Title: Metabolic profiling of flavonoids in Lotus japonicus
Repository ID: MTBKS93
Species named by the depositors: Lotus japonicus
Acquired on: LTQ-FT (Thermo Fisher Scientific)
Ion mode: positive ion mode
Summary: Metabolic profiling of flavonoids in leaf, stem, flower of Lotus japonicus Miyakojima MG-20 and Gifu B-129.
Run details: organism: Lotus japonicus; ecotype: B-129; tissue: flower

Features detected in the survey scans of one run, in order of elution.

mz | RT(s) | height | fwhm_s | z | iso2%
223.4890 | 2648 | 7.7e3 | 55 | - | -
559.8573 | 2648 | 5.1e3 | 41 | - | -
547.3094 | 2652 | 1.4e4 | 31 | - | -
367.2376 | 2652 | 6.5e3 | 91 | - | -
1075.3443 | 2656 | 1.4e4 | 25 | 1 | -
305.1427 | 2656 | 8.3e3 | 59 | - | -
367.5649 | 2656 | 5.4e3 | 194 | - | -
551.8555 | 2660 | 1.7e4 | 79 | 2 | -
1251.6373 | 2660 | 1.4e4 | 15 | - | -
599.2682 | 2660 | 1.1e4 | 20 | - | -
1123.7781 | 2660 | 9.2e3 | 79 | - | -
1249.6220 | 2660 | 7.6e3 | 16 | - | -
818.9822 | 2660 | 7.2e3 | 29 | - | -
309.9979 | 2660 | 5.8e3 | 18 | - | -
1105.7093 | 2660 | 5.6e3 | 35 | - | -
1123.5511 | 2660 | 5.4e3 | 21 | - | -
224.7389 | 2660 | 4.4e3 | 12 | - | -
570.2395 | 2663 | 2.5e4 | 15 | - | -
575.1951 | 2663 | 2.1e4 | 12 | - | -
367.2383 | 2663 | 4.4e3 | 19 | - | -
382.0295 | 2663 | 3.7e3 | 16 | - | -
216.5564 | 2666 | 3.1e4 | 11 | 2 | -
455.0951 | 2666 | 2.6e4 | 11 | - | -
887.2010 | 2666 | 1.9e4 | 19 | 1 | -
250.2093 | 2666 | 1.0e4 | 34 | - | -
287.0550 | 2668 | 2.0e4 | 22 | - | -
1133.3475 | 2668 | 1.2e4 | 18 | - | -
577.1559 | 2671 | 3.2e4 | 153 | - | -
507.3166 | 2671 | 2.5e4 | 13 | - | -
1128.3932 | 2671 | 1.6e4 | 29 | 1 | -
561.8616 | 2671 | 7.8e3 | 10 | - | -
866.3232 | 2674 | 2.5e4 | 16 | 2 | -
420.5322 | 2674 | 2.2e4 | 22 | 3 | -
1283.5128 | 2674 | 1.8e4 | 19 | 1 | -
272.1913 | 2674 | 1.6e4 | 34 | - | -
673.7751 | 2674 | 1.5e4 | 11 | - | -
641.7850 | 2674 | 1.5e4 | 19 | - | -
1262.4989 | 2674 | 1.3e4 | 19 | - | -
315.8967 | 2674 | 1.1e4 | 16 | - | -
315.3998 | 2674 | 7.9e3 | 17 | - | -
210.4329 | 2674 | 4.1e3 | 13 | - | -
1272.5768 | 2676 | 3.4e4 | 11 | 2 | -
1407.6442 | 2676 | 3.1e4 | 20 | 1 | -
558.2673 | 2676 | 2.9e4 | 13 | - | -
420.5260 | 2676 | 2.5e4 | 19 | 3 | -
420.5294 | 2676 | 2.3e4 | 19 | 3 | -
662.0251 | 2676 | 1.9e4 | 16 | - | -
1284.0701 | 2676 | 1.9e4 | 17 | - | -
374.8999 | 2676 | 1.8e4 | 448 | - | -
315.6457 | 2676 | 1.8e4 | 26 | - | -
420.5357 | 2676 | 1.8e4 | 17 | 3 | -
664.0228 | 2676 | 1.6e4 | 11 | - | -
315.8993 | 2676 | 1.6e4 | 16 | - | -
1110.6672 | 2676 | 1.5e4 | 261 | - | -
550.7712 | 2676 | 1.5e4 | 16 | - | -
315.3968 | 2676 | 1.4e4 | 13 | - | -
315.9006 | 2676 | 1.4e4 | 20 | - | -
1299.5348 | 2676 | 1.1e4 | 21 | - | -
405.7100 | 2676 | 7.9e3 | 54 | - | -
315.3930 | 2676 | 7.9e3 | 11 | - | -
642.2734 | 2676 | 6.2e3 | 27 | - | -
563.3503 | 2676 | 6.1e3 | 59 | - | -
1262.0881 | 2679 | 3.6e4 | 14 | 1 | -
1281.0617 | 2679 | 2.1e4 | 13 | - | -
476.7379 | 2679 | 2.1e4 | 14 | 2 | -
759.4318 | 2679 | 1.9e4 | 22 | - | -
615.3897 | 2679 | 1.1e4 | 17 | - | -
773.4111 | 2679 | 1.1e4 | 32 | - | -
216.5576 | 2679 | 9.6e3 | 14 | - | -
641.7936 | 2679 | 9.2e3 | 22 | - | -
476.7331 | 2679 | 8.9e3 | 26 | - | -
551.3409 | 2679 | 8.6e3 | 28 | - | -
326.0228 | 2679 | 8.4e3 | 17 | - | -
267.2362 | 2679 | 8.2e3 | 50 | - | -
203.0949 | 2679 | 7.2e3 | 84 | - | -
210.4315 | 2679 | 5.2e3 | 13 | - | -
1120.6839 | 2679 | 4.8e3 | 27 | - | -
1441.7067 | 2682 | 2.1e4 | 13 | - | -
540.9473 | 2682 | 1.7e4 | 61 | - | -
260.1128 | 2682 | 1.3e4 | 26 | - | -
477.2400 | 2682 | 1.3e4 | 17 | - | -
649.3053 | 2682 | 1.1e4 | 12 | - | -
1123.7811 | 2682 | 9.2e3 | 60 | - | -
1123.5353 | 2682 | 8.2e3 | 47 | - | -
631.7764 | 2682 | 6.8e3 | 19 | - | -
627.3228 | 2684 | 1.7e4 | 9 | - | -
305.1425 | 2684 | 7.2e3 | 28 | - | -
892.3988 | 2687 | 2.2e4 | 19 | 1 | -
945.3394 | 2691 | 3.6e4 | 19 | 1 | -
980.3765 | 2691 | 2.2e4 | 16 | - | -
224.1857 | 2691 | 1.2e4 | 30 | - | -
281.1704 | 2691 | 1.1e4 | 37 | - | -
375.2310 | 2691 | 9.0e3 | 182 | - | -
367.2369 | 2691 | 5.3e3 | 26 | 3 | -
378.0455 | 2691 | 3.7e3 | 39 | - | -
595.1664 | 2694 | 3.0e4 | 172 | - | -
294.2639 | 2694 | 1.3e4 | 14 | - | -
550.8410 | 2698 | 1.7e4 | 59 | - | -
599.1376 | 2698 | 8.4e3 | 28 | - | -
267.2356 | 2698 | 6.7e3 | 32 | - | -
